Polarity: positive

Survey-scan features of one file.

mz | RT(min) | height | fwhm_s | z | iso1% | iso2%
297.144 | 12.18 | 5.3e1 | 4 | - | - | -
296.142 | 12.18 | 3.0e1 | 4 | - | - | -
596.260 | 12.18 | 2.8e1 | 4 | - | - | -
653.218 | 12.18 | 2.1e1 | 5 | - | - | -
651.220 | 12.18 | 1.9e1 | 6 | - | - | -
165.990 | 12.18 | 1.8e1 | 3 | - | - | -
595.259 | 12.19 | 3.2e1 | 5 | - | - | -
276.634 | 12.19 | 2.7e1 | 4 | - | - | -
513.305 | 12.19 | 2.6e1 | 4 | - | - | -
620.293 | 12.19 | 2.3e1 | 5 | - | - | -
337.275 | 12.20 | 3.4e1 | 8 | - | - | -
113.963 | 12.23 | 3.5e1 | 6 | - | - | -
415.228 | 12.24 | 4.5e1 | 6 | - | - | -
111.520 | 12.24 | 3.3e1 | 28 | - | - | -
545.361 | 12.25 | 1.7e1 | 4 | - | - | -
415.232 | 12.25 | 5.1e1 | 4 | - | - | -
140.996 | 12.25 | 2.1e1 | 11 | - | - | -
336.263 | 12.25 | 1.9e1 | 4 | - | - | -
433.235 | 12.27 | 4.9e1 | 9 | - | - | -
143.965 | 12.32 | 3.0e1 | 3 | - | - | -
433.243 | 12.34 | 2.9e1 | 5 | - | - | -
128.953 | 12.35 | 1.9e1 | 3 | - | - | -
489.262 | 12.40 | 2.0e1 | 6 | - | - | -
415.231 | 12.41 | 1.9e1 | 3 | - | - | -
433.236 | 12.43 | 2.8e1 | 3 | - | - | -
143.964 | 12.43 | 2.5e1 | 5 | - | - | -
165.988 | 12.44 | 1.7e1 | 8 | - | - | -
128.955 | 12.46 | 1.8e1 | 12 | - | - | -
241.885 | 12.46 | 2.0e1 | 4 | - | - | -
539.320 | 12.49 | 5.9e1 | 3 | - | - | -
158.964 | 12.49 | 4.4e1 | 9 | - | - | -
355.288 | 12.49 | 2.5e1 | 4 | - | - | -
149.023 | 12.50 | 1.6e1 | 4 | - | - | -
223.993 | 12.52 | 1.6e1 | 11 | - | - | -
112.518 | 12.52 | 2.6e1 | 21 | - | - | -
412.212 | 12.53 | 2.6e1 | 4 | - | - | -
544.340 | 12.54 | 4.2e1 | 5 | - | - | -
289.637 | 12.54 | 2.0e1 | 5 | - | - | -
110.019 | 12.55 | 3.1e1 | 30 | - | - | -
141.960 | 12.56 | 2.9e1 | 6 | - | - | -
141.988 | 12.56 | 2.2e1 | 4 | - | - | -
301.142 | 12.58 | 4.9e1 | 6 | - | - | -
149.026 | 12.59 | 4.9e1 | 5 | - | - | -
165.991 | 12.60 | 2.0e1 | 4 | - | - | -
243.889 | 12.60 | 1.7e1 | 6 | - | - | -
182.967 | 12.61 | 2.9e1 | 11 | - | - | -
241.891 | 12.61 | 1.9e1 | 12 | - | - | -
165.988 | 12.63 | 2.1e1 | 4 | - | - | -
158.967 | 12.64 | 3.1e1 | 5 | - | - | -
473.347 | 12.65 | 1.6e1 | 6 | - | - | -
603.279 | 12.67 | 1.8e1 | 4 | - | - | -
113.015 | 12.68 | 2.3e1 | 39 | - | - | -
243.887 | 12.68 | 1.7e1 | 3 | - | - | -
145.961 | 12.68 | 1.7e1 | 6 | - | - | -
546.321 | 12.71 | 3.8e1 | 5 | - | - | -
140.997 | 12.73 | 2.7e1 | 22 | - | - | -
223.988 | 12.73 | 1.7e1 | 6 | - | - | -
184.988 | 12.74 | 5.1e1 | 30 | - | - | -
243.891 | 12.74 | 2.5e1 | 4 | - | - | -
143.961 | 12.74 | 3.8e1 | 36 | - | - | -
113.966 | 12.74 | 3.2e1 | 27 | - | - | -
128.954 | 12.74 | 1.7e1 | 11 | - | - | -
141.960 | 12.75 | 3.5e1 | 10 | - | - | -
165.989 | 12.75 | 2.0e1 | 5 | - | - | -
588.369 | 12.76 | 4.1e1 | 4 | - | - | -
182.970 | 12.76 | 2.5e1 | 5 | - | - | -
243.888 | 12.77 | 2.2e1 | 12 | - | - | -
335.260 | 12.79 | 2.4e1 | 3 | - | - | -
158.967 | 12.80 | 4.1e1 | 7 | - | - | -
186.976 | 12.80 | 3.6e1 | 8 | - | - | -
101.073 | 12.82 | 1.6e1 | 6 | - | - | -
223.993 | 12.82 | 1.6e1 | 8 | - | - | -
137.966 | 12.83 | 1.8e1 | 7 | - | - | -
429.322 | 12.83 | 1.7e1 | 4 | - | - | -
141.961 | 12.84 | 3.0e1 | 8 | - | - | -
143.960 | 12.85 | 5.2e1 | 9 | - | - | -
182.965 | 12.85 | 3.2e1 | 3 | - | - | -
115.966 | 12.85 | 2.9e1 | 30 | - | - | -
489.271 | 12.86 | 5.8e1 | 8 | 1 | 28 | -
471.255 | 12.87 | 5.5e1 | 5 | - | - | -
335.260 | 12.87 | 5.4e1 | 5 | 1 | 34 | -
529.256 | 12.87 | 2.8e1 | 4 | - | - | -
483.133 | 12.90 | 1.9e1 | 2 | - | - | -
564.205 | 12.90 | 1.6e1 | 5 | - | - | -
473.269 | 12.91 | 7.3e1 | 6 | - | - | -
473.155 | 12.91 | 2.7e1 | 6 | - | - | -
565.205 | 12.92 | 6.3e1 | 7 | - | - | -
1017.576 | 12.93 | 4.1e1 | 5 | 1 | 58 | -
563.212 | 12.93 | 3.2e1 | 4 | - | - | -
241.891 | 12.93 | 1.9e1 | 4 | - | - | -
302.981 | 12.93 | 1.7e1 | 7 | - | - | -
475.156 | 12.93 | 1.7e1 | 4 | - | - | -
567.201 | 12.94 | 3.1e1 | 5 | - | - | -
263.236 | 12.94 | 2.4e1 | 4 | - | - | -
241.885 | 12.95 | 2.4e1 | 6 | - | - | -
566.213 | 12.95 | 2.3e1 | 6 | - | - | -
334.312 | 12.96 | 2.8e1 | 4 | - | - | -
110.018 | 12.96 | 2.6e1 | 40 | - | - | -
580.333 | 12.96 | 2.2e1 | 4 | - | - | -
228.235 | 12.98 | 2.2e1 | 3 | - | - | -
